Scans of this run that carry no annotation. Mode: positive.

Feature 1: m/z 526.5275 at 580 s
109.107 <8.91%>
252.266 <11.96%>
256.262 <11.08%>
270.278 <18.26%>
284.296 <22.17%>
285.299 <10.00%>
508.511 <100.00%>
509.513 <32.40%>
524.437 <9.56%>
526.522 <79.98%>

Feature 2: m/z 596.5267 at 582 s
227.207 <10.58%>
264.270 <100.00%>
265.274 <17.15%>
309.318 <9.12%>
310.315 <12.95%>
425.329 <9.12%>
518.497 <31.93%>
578.518 <25.00%>
579.510 <14.05%>
594.585 <12.77%>

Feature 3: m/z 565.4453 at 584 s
264.267 <8.00%>
282.280 <52.44%>
309.327 <9.43%>
310.310 <16.14%>
311.315 <14.43%>
326.267 <14.43%>
546.530 <7.29%>
562.328 <17.57%>
563.373 <15.15%>
565.448 <100.00%>

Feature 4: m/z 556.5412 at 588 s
266.281 <31.13%>
284.298 <61.08%>
494.459 <31.75%>
494.493 <66.45%>
538.519 <100.00%>
539.519 <52.69%>
540.539 <41.91%>
553.434 <55.70%>
554.387 <33.55%>
554.434 <59.27%>

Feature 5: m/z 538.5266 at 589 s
256.262 <6.41%>
264.268 <100.00%>
265.271 <19.12%>
282.280 <37.99%>
299.306 <8.62%>
479.327 <9.79%>
502.498 <7.92%>
520.505 <43.48%>
521.517 <18.76%>
536.441 <13.05%>

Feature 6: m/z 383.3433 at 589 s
163.893 <7.82%>
171.090 <6.47%>
174.112 <8.62%>
187.123 <46.63%>
199.129 <7.28%>
215.103 <6.74%>
243.062 <7.01%>
380.244 <9.44%>
381.231 <7.82%>
383.347 <100.00%>

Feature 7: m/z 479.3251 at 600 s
98.984 <21.62%>
181.949 <6.76%>
203.129 <7.53%>
213.079 <5.40%>
226.219 <8.50%>
282.273 <6.18%>
419.250 <5.02%>
436.371 <5.21%>
438.998 <7.34%>
479.321 <100.00%>

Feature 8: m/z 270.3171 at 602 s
84.089 <83.36%>
100.075 <80.01%>
186.222 <100.00%>
241.115 <56.66%>
245.956 <93.34%>

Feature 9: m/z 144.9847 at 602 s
121.967 <100.00%>
131.937 <2.55%>
131.961 <13.09%>
144.981 <25.10%>

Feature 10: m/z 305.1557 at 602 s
138.913 <5.28%>
171.116 <5.76%>
226.964 <6.23%>
263.108 <5.28%>
275.092 <5.28%>
288.175 <5.51%>
303.185 <11.75%>
303.309 <5.28%>
305.159 <100.00%>

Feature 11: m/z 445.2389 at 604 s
97.098 <5.47%>
227.204 <10.94%>
270.956 <4.30%>
287.124 <4.69%>
307.299 <4.69%>
382.927 <5.27%>
399.235 <17.58%>
443.323 <20.12%>
443.437 <4.49%>
445.243 <100.00%>

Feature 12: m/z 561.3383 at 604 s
262.254 <13.21%>
264.268 <15.85%>
280.262 <11.45%>
281.293 <11.89%>
282.283 <22.46%>
310.315 <17.18%>
515.311 <13.66%>
546.518 <13.66%>
559.378 <100.00%>
559.525 <21.80%>

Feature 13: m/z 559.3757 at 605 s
107.088 <5.12%>
115.073 <4.80%>
203.132 <5.44%>
415.216 <6.40%>
515.322 <12.16%>
556.368 <5.44%>
556.404 <5.28%>
557.409 <6.08%>
557.502 <5.92%>
559.380 <100.00%>

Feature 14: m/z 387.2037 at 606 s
87.046 <5.08%>
141.050 <5.08%>
174.055 <4.85%>
283.154 <5.54%>
339.345 <6.23%>
341.193 <35.11%>
385.259 <40.41%>
385.313 <11.32%>
385.356 <4.85%>
387.199 <100.00%>

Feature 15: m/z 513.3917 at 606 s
95.084 <24.04%>
142.021 <24.04%>
275.270 <25.59%>
284.269 <26.37%>
323.218 <21.70%>
341.297 <20.94%>
453.102 <24.04%>
496.407 <25.59%>
511.433 <40.31%>
513.389 <100.00%>

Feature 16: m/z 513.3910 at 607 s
107.971 <18.95%>
157.127 <26.51%>
178.122 <16.66%>
194.990 <16.66%>
256.254 <43.95%>
264.275 <17.42%>
356.206 <27.27%>
471.670 <24.24%>
511.255 <20.46%>
513.383 <100.00%>

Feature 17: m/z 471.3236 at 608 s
104.993 <67.59%>
149.901 <62.18%>
203.096 <67.59%>
340.239 <56.77%>
378.955 <75.72%>
395.270 <94.63%>
423.321 <100.00%>
468.459 <56.77%>
468.505 <67.59%>
469.398 <56.77%>

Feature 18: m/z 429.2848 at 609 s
135.076 <5.40%>
162.061 <6.49%>
163.067 <9.73%>
165.093 <26.22%>
179.102 <8.11%>
203.105 <6.76%>
386.390 <8.65%>
427.258 <14.87%>
427.301 <100.00%>
429.281 <41.09%>

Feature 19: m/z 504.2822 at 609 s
87.027 <43.60%>
123.117 <34.63%>
133.088 <37.20%>
399.227 <55.14%>
457.247 <47.45%>
457.281 <35.91%>
458.279 <50.00%>
501.370 <84.63%>
502.298 <53.88%>
504.288 <100.00%>

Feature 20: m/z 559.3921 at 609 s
87.044 <12.43%>
164.925 <9.04%>
165.094 <7.91%>
278.292 <7.06%>
285.982 <7.91%>
510.219 <9.89%>
515.327 <13.84%>
516.320 <15.82%>
557.399 <10.45%>
559.387 <100.00%>

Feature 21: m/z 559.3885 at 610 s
87.045 <14.23%>
88.048 <8.54%>
117.092 <6.23%>
124.090 <5.34%>
265.193 <5.69%>
469.327 <6.05%>
481.328 <6.23%>
515.330 <15.83%>
556.376 <5.51%>
559.383 <100.00%>

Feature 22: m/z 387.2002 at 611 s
91.057 <5.55%>
125.059 <5.55%>
219.123 <4.63%>
243.123 <5.33%>
316.974 <5.33%>
341.194 <20.14%>
348.074 <4.40%>
385.252 <37.50%>
385.398 <4.63%>
387.202 <100.00%>

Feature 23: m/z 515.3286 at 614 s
178.081 <41.19%>
254.890 <47.06%>
469.307 <88.25%>
470.322 <62.71%>
471.334 <43.14%>
474.987 <50.99%>
512.428 <58.81%>
512.516 <100.00%>
513.348 <72.54%>
513.440 <78.42%>

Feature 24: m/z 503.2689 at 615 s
81.071 <42.68%>
123.088 <25.60%>
256.261 <37.81%>
295.150 <32.91%>
371.333 <28.05%>
411.253 <26.82%>
437.174 <25.60%>
457.281 <100.00%>
501.337 <50.00%>
501.375 <41.45%>

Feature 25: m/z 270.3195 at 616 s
85.101 <9.09%>
135.005 <4.93%>
270.316 <100.00%>

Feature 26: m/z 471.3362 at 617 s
158.067 <100.00%>
187.005 <62.49%>
188.155 <65.60%>
212.237 <53.11%>
411.033 <65.60%>
425.275 <87.44%>
442.315 <50.00%>
452.304 <90.58%>
468.982 <56.25%>
469.379 <78.09%>

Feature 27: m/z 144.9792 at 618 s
103.957 <5.89%>
121.966 <100.00%>
123.968 <2.47%>
131.961 <12.16%>
133.961 <2.47%>
144.980 <24.43%>

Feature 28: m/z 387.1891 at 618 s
135.111 <24.37%>
216.919 <20.17%>
217.106 <18.50%>
283.088 <21.01%>
341.193 <100.00%>
385.258 <41.18%>
385.289 <63.04%>

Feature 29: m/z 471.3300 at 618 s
174.016 <5.80%>
194.084 <6.03%>
219.173 <6.49%>
271.151 <6.26%>
283.254 <5.57%>
363.182 <7.42%>
443.804 <6.96%>
452.420 <8.12%>
469.468 <7.89%>
471.329 <100.00%>

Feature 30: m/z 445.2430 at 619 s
343.190 <6.68%>
353.671 <8.43%>
391.213 <9.01%>
399.229 <35.18%>
400.241 <6.10%>
442.376 <7.27%>
443.245 <14.83%>
443.297 <23.55%>
443.473 <6.40%>
445.242 <100.00%>

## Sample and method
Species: Homo sapiens
Instrument: maXis
Study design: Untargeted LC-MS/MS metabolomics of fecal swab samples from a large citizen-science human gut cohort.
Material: feces
Clinical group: healthy
Extract: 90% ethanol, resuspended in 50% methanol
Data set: AmericanGut3K dataset
